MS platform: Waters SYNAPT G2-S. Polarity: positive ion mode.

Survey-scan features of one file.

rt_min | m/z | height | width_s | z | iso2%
1.92 | 288.087 | 1.9e3 | 33 | - | -
1.92 | 264.086 | 1.8e3 | 37 | - | -
1.92 | 204.086 | 1.7e3 | 12 | - | -
1.92 | 370.112 | 1.6e3 | 15 | - | -
1.92 | 162.022 | 1.6e3 | 37 | - | -
1.92 | 230.081 | 1.6e3 | 45 | - | -
1.92 | 125.071 | 1.5e3 | 17 | - | -
1.92 | 193.098 | 1.3e3 | 32 | - | -
1.92 | 297.092 | 1.1e3 | 29 | - | -
1.98 | 368.097 | 1.9e3 | 17 | - | -
1.98 | 413.105 | 1.8e3 | 17 | - | -
1.98 | 191.082 | 1.8e3 | 32 | - | -
1.98 | 249.122 | 1.8e3 | 25 | - | -
1.98 | 294.134 | 1.7e3 | 29 | - | -
1.98 | 109.077 | 1.7e3 | 15 | - | -
1.98 | 396.128 | 1.7e3 | 41 | - | -
1.98 | 241.119 | 1.6e3 | 25 | - | -
1.98 | 168.102 | 1.6e3 | 40 | - | -
1.98 | 286.070 | 1.5e3 | 28 | - | -
1.98 | 408.127 | 1.4e3 | 24 | - | -
1.98 | 162.091 | 1.3e3 | 20 | - | -
1.98 | 259.079 | 1.1e3 | 25 | - | -
2.04 | 292.118 | 1.9e3 | 45 | - | -
2.04 | 177.102 | 1.8e3 | 24 | - | -
2.04 | 264.123 | 1.7e3 | 32 | - | -
2.04 | 400.124 | 1.7e3 | 20 | - | -
2.04 | 145.064 | 1.7e3 | 32 | - | -
2.04 | 267.083 | 1.6e3 | 36 | - | -
2.04 | 369.116 | 1.6e3 | 45 | - | -
2.04 | 250.143 | 1.6e3 | 17 | - | -
2.04 | 199.095 | 1.6e3 | 57 | - | -
2.04 | 351.105 | 1.3e3 | 77 | - | -
2.04 | 425.104 | 1.2e3 | 37 | - | -
2.04 | 254.138 | 1.1e3 | 25 | - | -
2.04 | 217.085 | 1.0e3 | 61 | - | -
2.12 | 202.086 | 1.9e3 | 41 | - | -
2.12 | 467.116 | 1.8e3 | 32 | - | -
2.12 | 306.134 | 1.8e3 | 16 | - | -
2.12 | 260.092 | 1.8e3 | 20 | - | -
2.12 | 240.085 | 1.7e3 | 37 | - | -
2.12 | 122.060 | 1.7e3 | 37 | - | -
2.12 | 394.112 | 1.6e3 | 41 | - | -
2.12 | 258.112 | 1.5e3 | 29 | - | -
2.12 | 123.081 | 1.5e3 | 29 | - | -
2.12 | 278.101 | 1.5e3 | 45 | - | -
2.12 | 248.128 | 1.4e3 | 32 | - | -
2.12 | 427.122 | 1.4e3 | 41 | - | -
2.18 | 189.054 | 1.8e3 | 20 | - | -
2.18 | 145.102 | 1.6e3 | 52 | - | -
2.18 | 135.081 | 1.5e3 | 44 | - | -
2.18 | 275.090 | 1.2e3 | 40 | - | -
2.18 | 161.060 | 1.2e3 | 77 | - | -
2.18 | 121.065 | 1.1e3 | 74 | - | -
2.26 | 231.064 | 1.6e3 | 34 | - | -
2.26 | 131.086 | 1.3e3 | 77 | - | -
2.26 | 221.044 | 1.1e3 | 40 | - | -
2.32 | 167.107 | 1.0e3 | 57 | - | -
2.40 | 253.105 | 1.6e3 | 49 | - | -
2.40 | 449.104 | 1.5e3 | 37 | - | -
2.40 | 242.080 | 1.5e3 | 37 | - | -
2.40 | 465.136 | 1.4e3 | 25 | - | -
2.40 | 277.068 | 1.4e3 | 40 | - | -
2.40 | 279.083 | 1.4e3 | 32 | - | -
2.46 | 423.160 | 1.8e3 | 32 | - | -
2.46 | 373.146 | 1.4e3 | 44 | - | -
2.46 | 419.095 | 1.1e3 | 33 | - | -
2.46 | 427.192 | 7.5e2 | 20 | - | -
2.46 | 187.075 | 7.1e2 | 53 | - | -
2.51 | 161.096 | 1.9e3 | 29 | - | -
2.51 | 179.107 | 1.8e3 | 32 | - | -
2.51 | 286.109 | 1.6e3 | 41 | - | -
2.51 | 177.091 | 1.2e3 | 52 | - | -
2.51 | 203.070 | 1.1e3 | 60 | - | -
2.51 | 215.070 | 1.0e3 | 17 | - | -
2.51 | 295.115 | 1.0e3 | 54 | - | -
2.51 | 253.142 | 8.3e2 | 60 | - | -
2.59 | 245.080 | 1.4e3 | 24 | - | -
2.59 | 273.074 | 1.3e3 | 40 | - | -
2.59 | 384.133 | 1.2e3 | 62 | - | -
2.59 | 301.106 | 1.1e3 | 17 | - | -
2.59 | 403.098 | 1.0e3 | 25 | - | -
2.59 | 141.070 | 9.9e2 | 53 | - | -
2.59 | 453.135 | 9.1e2 | 25 | - | -
2.59 | 273.111 | 6.6e2 | 32 | - | -
2.65 | 260.128 | 1.4e3 | 42 | - | -
2.65 | 237.111 | 9.8e2 | 37 | - | -
2.65 | 288.125 | 5.8e2 | 40 | - | -
2.73 | 119.086 | 1.9e3 | 49 | - | -
2.73 | 433.109 | 1.3e3 | 57 | - | -
2.73 | 291.120 | 1.1e3 | 37 | - | -
2.73 | 195.101 | 1.0e3 | 37 | - | -
2.73 | 317.099 | 9.2e2 | 33 | - | -
2.79 | 133.102 | 1.4e3 | 62 | - | -
2.79 | 306.134 | 1.2e3 | 28 | - | -
2.79 | 173.096 | 8.0e2 | 73 | - | -
2.79 | 207.112 | 6.2e2 | 52 | - | -
2.87 | 255.120 | 1.8e3 | 37 | - | -
2.87 | 231.101 | 1.7e3 | 54 | - | -
2.87 | 183.116 | 1.4e3 | 15 | - | -
2.87 | 121.102 | 1.1e3 | 40 | - | -
2.87 | 155.086 | 1.1e3 | 24 | - | -
2.87 | 300.181 | 9.9e2 | 15 | - | -
2.93 | 201.124 | 1.8e3 | 33 | - | -
2.93 | 295.151 | 1.2e3 | 52 | - | -
2.93 | 417.117 | 1.1e3 | 15 | - | -
2.93 | 421.112 | 9.6e2 | 24 | - | -
2.93 | 189.128 | 6.1e2 | 20 | - | -
2.93 | 505.127 | 5.0e2 | 28 | - | -
2.99 | 235.096 | 1.9e3 | 49 | - | -
2.99 | 241.085 | 6.0e2 | 37 | - | -
2.99 | 329.100 | 5.6e2 | 57 | - | -
3.07 | 227.126 | 1.4e3 | 50 | - | -
3.07 | 293.059 | 1.4e3 | 13 | - | -
3.07 | 405.115 | 1.2e3 | 24 | - | -
3.07 | 235.131 | 7.6e2 | 48 | - | -
3.07 | 221.117 | 7.5e2 | 81 | - | -
3.07 | 303.074 | 5.7e2 | 53 | - | -
3.07 | 455.186 | 5.5e2 | 33 | - | -
3.07 | 451.156 | 4.6e2 | 33 | - | -
3.07 | 342.133 | 3.9e2 | 21 | - | -
3.13 | 441.137 | 1.2e3 | 28 | - | -
3.13 | 469.166 | 1.1e3 | 21 | - | -
3.13 | 247.132 | 9.7e2 | 37 | - | -
3.13 | 302.140 | 8.2e2 | 42 | - | -
3.13 | 303.122 | 5.6e2 | 45 | - | -
3.21 | 172.976 | 1.9e3 | 17 | - | -
3.21 | 140.069 | 1.8e3 | 230 | - | -
3.21 | 252.123 | 1.1e3 | 25 | - | -
3.21 | 408.130 | 6.4e2 | 61 | - | -
3.21 | 348.146 | 5.1e2 | 28 | - | -
3.21 | 301.107 | 4.7e2 | 45 | - | -
3.26 | 521.233 | 1.8e3 | 33 | - | -
3.26 | 119.050 | 1.8e3 | 16 | - | -
3.26 | 353.119 | 8.7e2 | 16 | - | -
3.26 | 175.112 | 7.7e2 | 85 | - | -
3.26 | 243.120 | 6.1e2 | 20 | - | -
3.26 | 201.956 | 5.4e2 | 109 | - | -
3.26 | 237.148 | 3.3e2 | 36 | - | -
3.34 | 217.048 | 1.7e3 | 23 | - | -
3.34 | 273.168 | 1.7e3 | 20 | - | -
3.34 | 132.081 | 1.4e3 | 16 | - | -
3.34 | 277.104 | 1.1e3 | 36 | - | -
3.34 | 421.146 | 8.9e2 | 68 | - | -
3.34 | 179.066 | 8.8e2 | 52 | - | -
3.34 | 173.133 | 8.6e2 | 33 | - | -
3.34 | 293.099 | 7.2e2 | 28 | - | -
3.34 | 229.085 | 6.5e2 | 32 | - | -
3.40 | 229.141 | 1.3e3 | 28 | - | -
3.40 | 244.096 | 9.5e2 | 28 | - | -
3.46 | 151.039 | 1.9e3 | 28 | - | -
3.46 | 250.111 | 1.8e3 | 12 | - | -
3.46 | 203.109 | 1.6e3 | 20 | - | -
3.46 | 261.148 | 1.4e3 | 25 | - | -
3.46 | 314.139 | 1.3e3 | 28 | - | -
3.46 | 401.114 | 1.2e3 | 16 | - | -
3.46 | 291.120 | 1.2e3 | 20 | - | -
3.46 | 305.185 | 8.5e2 | 28 | - | -
3.46 | 109.102 | 8.2e2 | 81 | - | -
3.46 | 136.049 | 4.3e2 | 32 | - | -
3.46 | 335.147 | 4.3e2 | 35 | - | -
3.54 | 223.061 | 1.5e3 | 32 | - | -
3.54 | 193.053 | 1.3e3 | 36 | - | -
3.54 | 371.166 | 5.9e2 | 20 | - | -
3.54 | 139.076 | 3.8e2 | 25 | - | -
3.60 | 447.195 | 1.7e3 | 16 | - | -
3.60 | 448.254 | 1.3e3 | 21 | - | -
3.60 | 309.131 | 8.6e2 | 28 | - | -
3.60 | 309.167 | 6.9e2 | 32 | - | -
3.60 | 214.918 | 4.1e2 | 53 | - | -
3.68 | 261.113 | 1.6e3 | 16 | - | -
3.68 | 233.013 | 1.3e3 | 32 | - | -
3.68 | 277.144 | 5.7e2 | 44 | - | -
3.68 | 177.032 | 5.4e2 | 20 | - | -
3.68 | 243.102 | 4.3e2 | 20 | - | -
3.68 | 279.124 | 4.1e2 | 28 | - | -
3.68 | 117.960 | 3.7e2 | 117 | - | -
3.68 | 116.951 | 3.5e2 | 36 | - | -
3.73 | 126.972 | 1.6e3 | 63 | - | -
3.73 | 175.075 | 1.4e3 | 20 | - | -
3.73 | 471.220 | 1.3e3 | 20 | - | -
3.81 | 249.111 | 1.7e3 | 48 | - | -
3.81 | 477.135 | 1.5e3 | 23 | - | -
3.81 | 401.141 | 1.1e3 | 15 | - | -
3.81 | 125.096 | 9.4e2 | 36 | - | -
3.81 | 239.091 | 8.6e2 | 15 | - | -
3.81 | 173.078 | 8.3e2 | 32 | - | -
3.81 | 455.153 | 5.4e2 | 23 | - | -
3.81 | 321.095 | 4.0e2 | 20 | - | -
3.81 | 325.056 | 3.8e2 | 73 | - | -
3.87 | 289.103 | 6.2e2 | 20 | - | -
3.87 | 245.083 | 5.3e2 | 32 | - | -
3.87 | 207.064 | 5.3e2 | 28 | - | -
3.87 | 280.094 | 3.1e2 | 23 | - | -
3.87 | 145.930 | 2.8e2 | 135 | - | -
3.93 | 423.126 | 1.2e3 | 60 | - | -
3.93 | 153.068 | 7.8e2 | 32 | - | -
3.93 | 499.119 | 7.4e2 | 23 | - | -
3.93 | 273.112 | 6.9e2 | 60 | - | -
3.93 | 304.120 | 4.7e2 | 28 | - | -
3.93 | 109.065 | 4.0e2 | 69 | - | -
4.01 | 273.076 | 9.8e2 | 33 | - | -
4.01 | 181.932 | 5.7e2 | 93 | - | -
4.01 | 279.157 | 3.5e2 | 51 | - | -
4.06 | 311.146 | 1.5e3 | 16 | - | -
4.06 | 245.116 | 5.3e2 | 93 | - | -
4.06 | 285.110 | 2.9e2 | 44 | - | -
4.14 | 136.931 | 1.3e3 | 160 | - | -
4.14 | 256.097 | 3.9e2 | 60 | - | -
4.14 | 247.133 | 3.3e2 | 23 | - | -
4.14 | 332.097 | 2.9e2 | 48 | - | -
4.20 | 135.081 | 1.5e3 | 36 | - | -
4.20 | 326.195 | 1.4e3 | 16 | - | -
4.20 | 257.135 | 1.4e3 | 25 | - | -
4.20 | 287.089 | 1.3e3 | 28 | - | -
4.20 | 431.131 | 1.3e3 | 36 | - | -
4.20 | 169.087 | 9.4e2 | 36 | - | -
4.20 | 523.251 | 7.3e2 | 23 | - | -
4.20 | 223.131 | 6.5e2 | 64 | - | -
4.20 | 411.162 | 4.2e2 | 32 | - | -
4.28 | 451.192 | 1.2e3 | 28 | - | -
4.28 | 141.959 | 1.2e3 | 258 | - | -
4.28 | 269.189 | 9.5e2 | 25 | - | -
4.28 | 102.013 | 3.6e2 | 89 | - | -
4.28 | 215.070 | 3.4e2 | 33 | - | -
4.28 | 221.153 | 3.1e2 | 36 | - | -
4.28 | 327.143 | 3.1e2 | 23 | - | -
4.34 | 122.028 | 1.6e3 | 20 | - | -
4.34 | 167.107 | 1.5e3 | 20 | - | -
4.34 | 221.115 | 1.4e3 | 16 | - | -
4.34 | 185.117 | 1.4e3 | 25 | - | -
4.34 | 215.127 | 1.1e3 | 32 | - | -
4.34 | 317.137 | 4.2e2 | 44 | - | -
4.40 | 245.153 | 1.4e3 | 20 | - | -
4.40 | 149.097 | 1.4e3 | 25 | - | -
4.40 | 118.065 | 1.2e3 | 28 | - | -
4.40 | 159.117 | 1.1e3 | 40 | - | -
4.40 | 143.085 | 1.1e3 | 20 | - | -
4.40 | 232.997 | 6.5e2 | 28 | - | -
4.40 | 157.102 | 6.2e2 | 43 | - | -
4.40 | 414.272 | 4.4e2 | 36 | - | -
4.40 | 229.156 | 3.7e2 | 36 | - | -
4.40 | 195.117 | 3.6e2 | 28 | - | -
4.40 | 123.117 | 2.5e2 | 61 | - | -
4.47 | 193.121 | 1.8e3 | 20 | - | -
4.47 | 172.976 | 1.6e3 | 20 | - | -
4.47 | 275.126 | 1.3e3 | 16 | - | -
4.47 | 209.115 | 1.3e3 | 16 | - | -
4.47 | 409.182 | 1.3e3 | 23 | - | -
4.47 | 229.122 | 7.6e2 | 31 | - | -
4.47 | 317.097 | 5.8e2 | 40 | - | -
4.47 | 355.172 | 5.6e2 | 20 | - | -
4.47 | 353.157 | 4.4e2 | 36 | - | -
4.47 | 109.101 | 3.7e2 | 20 | - | -
4.47 | 201.955 | 3.6e2 | 36 | - | -
4.47 | 165.070 | 3.5e2 | 64 | - | -
4.47 | 175.075 | 3.4e2 | 16 | - | -
4.47 | 341.135 | 2.4e2 | 23 | - | -
4.47 | 339.178 | 2.2e2 | 44 | - | -
4.53 | 195.138 | 1.5e3 | 20 | - | -
4.53 | 177.128 | 1.3e3 | 20 | - | -
4.53 | 147.117 | 1.1e3 | 28 | - | -
4.53 | 301.163 | 8.9e2 | 23 | - | -
4.53 | 199.021 | 8.7e2 | 20 | - | -
4.53 | 435.124 | 7.1e2 | 28 | - | -
4.53 | 165.127 | 6.7e2 | 33 | - | -
4.53 | 189.126 | 4.7e2 | 28 | - | -
4.61 | 191.071 | 1.6e3 | 20 | - | -
4.61 | 144.992 | 9.4e2 | 31 | - | -
4.61 | 116.975 | 4.0e2 | 84 | - | -
4.67 | 253.195 | 1.4e3 | 25 | - | -
4.67 | 293.134 | 1.4e3 | 20 | - | -
4.67 | 235.132 | 1.4e3 | 16 | - | -
4.67 | 317.210 | 1.0e3 | 20 | - | -
4.67 | 159.957 | 9.7e2 | 184 | - | -
4.67 | 227.126 | 8.2e2 | 12 | - | -
4.67 | 387.160 | 7.5e2 | 28 | - | -
4.67 | 197.132 | 7.0e2 | 43 | - | -
4.75 | 271.205 | 1.7e3 | 20 | - | -
4.75 | 125.987 | 1.2e3 | 302 | - | -
4.75 | 171.117 | 4.3e2 | 40 | - | -
4.81 | 229.141 | 1.4e3 | 16 | - | -
4.81 | 158.962 | 9.9e2 | 193 | - | -
4.81 | 131.951 | 5.3e2 | 181 | - | -
4.81 | 179.917 | 4.8e2 | 143 | - | -
4.81 | 307.860 | 3.3e2 | 69 | - | -
4.81 | 277.106 | 3.0e2 | 24 | - | -
4.81 | 149.023 | 2.8e2 | 36 | - | -
4.81 | 287.917 | 2.2e2 | 59 | - | -
4.81 | 197.902 | 2.1e2 | 39 | - | -
4.86 | 167.070 | 1.7e3 | 28 | - | -
4.86 | 121.065 | 1.6e3 | 12 | - | -
4.86 | 229.086 | 1.6e3 | 12 | - | -
4.86 | 356.241 | 1.2e3 | 20 | - | -
4.86 | 245.893 | 8.6e2 | 36 | - | -
4.86 | 191.143 | 8.4e2 | 28 | - | -
4.86 | 209.928 | 6.4e2 | 20 | - | -
4.86 | 214.917 | 4.5e2 | 56 | - | -
4.86 | 285.881 | 3.7e2 | 39 | - | -
4.86 | 138.989 | 3.2e2 | 28 | - | -
4.86 | 357.842 | 3.1e2 | 67 | - | -
4.86 | 192.921 | 2.3e2 | 23 | - | -
4.94 | 373.144 | 9.9e2 | 20 | - | -
4.94 | 486.232 | 8.0e2 | 39 | 1 | -
4.94 | 288.918 | 2.4e2 | 33 | - | -
5.00 | 457.202 | 1.9e3 | 28 | - | -
5.00 | 151.076 | 1.8e3 | 16 | - | -
5.00 | 180.102 | 1.5e3 | 16 | - | -
5.00 | 305.184 | 1.1e3 | 39 | - | -
5.00 | 208.944 | 9.5e2 | 48 | - | -
5.00 | 445.110 | 6.1e2 | 28 | - | -
5.00 | 156.042 | 4.5e2 | 160 | - | -
5.00 | 247.893 | 3.3e2 | 56 | - | -
5.00 | 179.062 | 2.5e2 | 36 | - | -
5.00 | 167.087 | 2.1e2 | 56 | - | -
5.08 | 385.145 | 1.8e3 | 43 | - | -
5.08 | 455.188 | 1.0e3 | 20 | - | -
5.08 | 237.934 | 6.2e2 | 89 | - | -
5.08 | 207.110 | 5.6e2 | 76 | - | -
5.08 | 429.238 | 3.1e2 | 24 | - | -
5.08 | 279.154 | 2.9e2 | 28 | - | -
5.08 | 211.110 | 2.8e2 | 28 | - | -
5.08 | 167.054 | 1.9e2 | 21 | - | -
5.08 | 168.102 | 1.4e2 | 28 | - | -
5.13 | 209.939 | 6.5e2 | 152 | - | -
5.13 | 414.267 | 4.0e2 | 33 | - | -
5.13 | 110.009 | 3.7e2 | 115 | - | -
5.13 | 469.168 | 2.6e2 | 16 | - | -
5.13 | 143.959 | 2.3e2 | 28 | - | -
5.21 | 218.928 | 1.3e3 | 107 | - | -
5.21 | 130.967 | 8.4e2 | 184 | - | -
5.21 | 142.967 | 8.0e2 | 166 | - | -
5.21 | 370.222 | 7.8e2 | 41 | - | -
5.21 | 191.940 | 7.0e2 | 84 | - | -
5.21 | 467.187 | 6.8e2 | 15 | - | -
5.21 | 193.917 | 3.6e2 | 72 | - | -
5.21 | 185.095 | 2.8e2 | 23 | - | -
5.21 | 275.887 | 2.1e2 | 39 | - | -
5.27 | 268.910 | 1.7e3 | 84 | 1 | -
5.27 | 151.922 | 1.4e3 | 79 | - | -
5.27 | 371.202 | 5.7e2 | 20 | - | -
5.27 | 192.948 | 5.0e2 | 95 | - | -
5.27 | 193.131 | 4.5e2 | 92 | - | -
5.27 | 274.093 | 3.2e2 | 28 | - | -
5.27 | 239.167 | 2.3e2 | 28 | - | -
5.33 | 277.143 | 1.2e3 | 20 | - | -
5.33 | 245.894 | 9.1e2 | 71 | - | -
5.33 | 250.900 | 7.5e2 | 76 | - | -
5.33 | 318.226 | 7.0e2 | 28 | - | -
5.33 | 196.911 | 6.2e2 | 35 | - | -
5.33 | 309.082 | 3.8e2 | 52 | - | -
5.33 | 288.922 | 3.4e2 | 36 | - | -
5.33 | 103.956 | 3.1e2 | 89 | - | -
5.33 | 213.922 | 3.1e2 | 119 | - | -
5.33 | 194.929 | 3.1e2 | 48 | - | -
5.33 | 230.890 | 3.0e2 | 28 | - | -
5.33 | 220.934 | 2.8e2 | 44 | - | -
5.33 | 361.146 | 2.7e2 | 33 | - | -
5.33 | 111.968 | 2.7e2 | 39 | - | -
5.40 | 223.094 | 1.7e3 | 24 | - | -
5.40 | 149.024 | 1.2e3 | 13 | - | -
5.40 | 125.097 | 1.1e3 | 12 | - | -
5.40 | 239.059 | 9.3e2 | 36 | - | -
5.40 | 147.081 | 8.0e2 | 20 | - | -
5.40 | 187.126 | 4.2e2 | 52 | - | -
5.40 | 201.887 | 3.0e2 | 44 | - | -
5.40 | 279.863 | 2.7e2 | 56 | - | -
5.40 | 105.034 | 2.3e2 | 48 | - | -
5.46 | 321.110 | 1.2e3 | 20 | - | -
5.46 | 223.907 | 8.6e2 | 59 | - | -
5.46 | 167.917 | 7.8e2 | 101 | - | -
5.46 | 195.119 | 3.1e2 | 33 | - | -
5.46 | 280.096 | 3.0e2 | 31 | - | -
5.46 | 343.130 | 2.4e2 | 28 | - | -
5.54 | 236.938 | 1.1e3 | 84 | - | -
5.54 | 133.065 | 1.0e3 | 21 | - | -
5.54 | 117.935 | 1.0e3 | 193 | - | -
5.54 | 114.971 | 7.5e2 | 101 | - | -
5.54 | 121.066 | 6.1e2 | 16 | - | -
5.54 | 291.123 | 6.0e2 | 23 | - | -
5.54 | 124.086 | 5.9e2 | 36 | - | -
5.60 | 425.141 | 1.8e3 | 23 | - | -
5.60 | 316.211 | 6.1e2 | 31 | - | -
5.60 | 101.940 | 5.2e2 | 145 | - | -
5.60 | 331.208 | 5.2e2 | 28 | - | -
5.60 | 181.933 | 5.2e2 | 99 | - | -
5.60 | 237.150 | 3.1e2 | 28 | - | -
5.60 | 309.936 | 2.7e2 | 21 | - | -
5.60 | 413.174 | 1.9e2 | 25 | - | -
5.68 | 407.129 | 1.6e3 | 16 | - | -
5.68 | 112.956 | 1.0e3 | 188 | - | -
5.68 | 410.150 | 6.2e2 | 28 | - | -
5.68 | 124.956 | 3.8e2 | 23 | - | -
5.68 | 138.056 | 2.9e2 | 43 | - | -
5.73 | 167.070 | 7.4e2 | 20 | - | -
5.73 | 116.951 | 4.7e2 | 63 | - | -
5.73 | 215.124 | 3.8e2 | 31 | - | -
5.79 | 295.153 | 1.7e3 | 20 | - | -
5.79 | 125.096 | 1.3e3 | 25 | - | -
5.87 | 231.101 | 1.9e3 | 28 | - | -
5.87 | 486.232 | 1.6e3 | 28 | - | -
